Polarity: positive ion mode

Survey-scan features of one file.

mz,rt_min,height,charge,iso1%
575.533,17.71,4.1e1,-,-
649.633,17.71,3.6e1,-,-
547.501,17.72,3.1e1,-,-
701.652,17.72,2.2e1,-,-
497.487,17.72,2.0e1,-,-
687.660,17.72,1.8e1,-,-
782.724,17.72,1.3e1,-,-
670.614,17.72,3.4e1,-,-
689.675,17.72,2.5e1,-,-
511.505,17.72,2.1e1,-,-
406.342,17.72,1.7e1,-,-
365.881,17.72,9.1e0,-,-
614.565,17.73,3.8e1,-,-
545.468,17.73,3.2e1,-,-
529.439,17.73,2.5e1,-,-
503.436,17.73,1.8e1,-,-
170.094,17.73,1.4e1,-,-
450.400,17.73,1.0e1,-,-
508.485,17.74,4.1e1,-,-
549.518,17.74,3.7e1,-,-
663.661,17.74,3.6e1,-,-
720.726,17.74,3.4e1,-,-
496.489,17.74,2.1e1,-,-
480.439,17.74,1.6e1,-,-
197.980,17.74,1.0e1,-,-
607.592,17.75,4.6e1,-,-
603.560,17.75,4.3e1,-,-
522.493,17.75,3.8e1,-,-
613.540,17.75,3.8e1,-,-
519.464,17.75,2.6e1,-,-
517.442,17.75,2.3e1,-,-
491.434,17.75,2.0e1,-,-
463.394,17.75,1.3e1,-,-
609.603,17.76,4.7e1,-,-
617.569,17.76,4.7e1,-,-
533.483,17.76,3.6e1,-,-
573.502,17.76,3.6e1,-,-
534.495,17.76,3.2e1,-,-
691.679,17.76,3.2e1,-,-
523.499,17.76,3.2e1,-,-
559.490,17.76,3.1e1,-,-
640.560,17.76,2.7e1,-,-
696.663,17.76,2.3e1,-,-
487.395,17.76,1.8e1,-,-
741.682,17.76,1.2e1,-,-
569.577,17.77,3.9e1,-,-
525.515,17.77,3.1e1,-,-
714.673,17.77,2.6e1,-,-
136.024,17.77,2.5e1,-,-
758.735,17.77,2.0e1,-,-
542.568,17.77,1.6e1,-,-
589.534,17.77,4.6e1,-,-
658.624,17.77,4.2e1,-,-
623.629,17.77,4.1e1,-,-
570.585,17.77,2.9e1,-,-
543.463,17.77,2.7e1,-,-
466.448,17.77,1.5e1,-,-
644.600,17.78,3.9e1,-,-
129.987,17.78,2.6e1,-,-
686.637,17.79,3.7e1,-,-
484.829,17.81,3.3e1,-,-
310.889,17.82,4.7e1,-,-
416.791,17.83,3.5e1,-,-
108.962,17.83,3.4e1,-,-
163.993,17.85,1.9e1,-,-
130.010,17.86,1.9e1,-,-
159.971,17.87,4.3e1,-,-
434.714,17.87,2.3e1,-,-
553.717,17.87,1.0e1,-,-
253.910,17.88,4.7e1,-,-
370.844,17.88,3.9e1,-,-
341.817,17.88,3.4e1,-,-
396.740,17.88,2.4e1,-,-
353.837,17.88,3.8e1,-,-
174.960,17.88,3.8e1,-,-
300.890,17.88,3.1e1,-,-
286.888,17.88,2.9e1,-,-
133.928,17.88,2.8e1,-,-
427.770,17.89,1.5e1,-,-
403.812,17.89,1.5e1,-,-
102.094,17.89,1.5e1,-,-
433.757,17.89,1.2e1,-,-
172.957,17.90,4.6e1,-,-
320.873,17.90,3.3e1,-,-
294.862,17.90,2.5e1,-,-
158.009,17.90,1.9e1,-,-
129.959,17.90,1.7e1,-,-
439.783,17.90,9.9e0,-,-
112.959,17.91,4.2e1,-,-
420.792,17.91,3.8e1,-,-
475.733,17.91,1.8e1,-,-
156.967,17.92,3.9e1,-,-
276.893,17.93,2.6e1,-,-
176.978,17.93,1.6e1,-,-
144.986,17.94,2.7e1,-,-
103.507,17.94,6.1e0,-,-
153.003,17.94,2.3e1,-,-
136.463,17.95,2.3e1,-,-
411.772,17.95,9.1e0,-,-
167.978,17.95,8.1e0,-,-
208.937,17.95,7.1e0,-,-
146.980,17.96,2.7e1,-,-
271.893,17.96,2.2e1,-,-
145.970,17.96,1.7e1,-,-
105.957,17.96,1.0e1,-,-
134.474,17.96,9.1e0,-,-
512.822,17.97,4.7e1,-,-
112.018,17.97,4.0e1,-,-
127.963,17.97,9.1e0,-,-
110.521,17.98,3.1e1,-,-
129.960,17.98,1.7e1,-,-
361.804,17.98,1.6e1,-,-
131.931,17.98,1.2e1,-,-
103.959,17.98,1.1e1,-,-
199.019,17.98,9.1e0,-,-
526.720,17.98,7.1e0,-,-
145.937,17.99,3.4e1,-,-
156.973,17.99,3.3e1,-,-
213.895,17.99,1.7e1,-,-
121.964,17.99,1.2e1,-,-
148.471,17.99,9.8e0,-,-
513.852,17.99,9.0e0,-,-
225.887,17.99,7.2e0,-,-
115.972,17.99,3.0e1,-,-
478.737,17.99,1.4e1,-,-
165.991,17.99,1.3e1,-,-
595.647,17.99,1.1e1,-,-
100.014,18.00,1.1e1,-,-
262.869,18.01,2.2e1,-,-
136.461,18.01,1.5e1,-,-
285.891,18.01,1.5e1,-,-
112.520,18.01,7.3e0,-,-
126.963,18.02,2.7e1,-,-
138.986,18.02,1.9e1,-,-
124.956,18.02,1.0e1,-,-
376.801,18.02,8.1e0,-,-
318.944,18.02,7.9e0,-,-
110.976,18.02,6.1e0,-,-
238.379,18.03,1.4e1,-,-
187.961,18.03,1.2e1,-,-
100.510,18.04,2.3e1,-,-
451.781,18.04,1.7e1,-,-
300.897,18.04,1.3e1,-,-
217.861,18.05,2.2e1,-,-
131.973,18.05,2.1e1,-,-
102.019,18.05,1.5e1,-,-
158.005,18.05,1.3e1,-,-
165.986,18.05,1.1e1,-,-
148.474,18.05,7.1e0,-,-
199.415,18.06,6.1e0,-,-
114.739,18.06,5.1e0,-,-
117.931,18.07,1.2e1,-,-
102.090,18.07,1.1e1,-,-
248.856,18.07,1.0e1,-,-
336.856,18.07,9.1e0,-,-
219.022,18.07,7.2e0,-,-
105.963,18.07,6.4e0,-,-
244.876,18.08,2.8e1,-,-
291.870,18.08,1.6e1,-,-
270.894,18.08,1.3e1,-,-
396.784,18.08,5.3e0,-,-
201.008,18.09,4.4e1,-,-
260.884,18.10,3.2e1,-,-
100.512,18.10,2.5e1,-,-
361.798,18.10,1.6e1,-,-
421.803,18.10,1.1e1,-,-
552.667,18.10,8.1e0,-,-
103.960,18.10,7.8e0,-,-
318.800,18.10,2.9e1,-,-
112.963,18.10,2.8e1,-,-
247.943,18.10,1.1e1,-,-
276.898,18.11,3.9e1,-,-
110.518,18.11,2.2e1,-,-
144.984,18.11,2.0e1,-,-
245.871,18.11,1.0e1,-,-
151.963,18.12,8.5e0,-,-
453.791,18.13,3.1e1,-,-
359.814,18.13,6.7e0,-,-
185.922,18.14,9.1e0,-,-
145.964,18.15,2.2e1,-,-
277.916,18.15,1.2e1,-,-
295.892,18.15,9.6e0,-,-
115.973,18.17,3.8e1,-,-
318.793,18.18,2.6e1,-,-
140.963,18.18,1.5e1,-,-
310.847,18.18,7.0e0,-,-
248.865,18.19,1.5e1,-,-
102.094,18.19,1.3e1,-,-
165.986,18.19,6.1e0,-,-
263.869,18.20,3.6e1,-,-
145.932,18.20,3.0e1,-,-
171.996,18.20,1.4e1,-,-
110.524,18.20,7.1e0,-,-
124.961,18.20,5.1e0,-,-
126.973,18.21,1.6e1,-,-
183.984,18.21,1.2e1,-,-
410.781,18.22,1.1e1,-,-
248.868,18.22,8.1e0,-,-
144.966,18.22,8.1e0,-,-
102.010,18.22,7.1e0,-,-
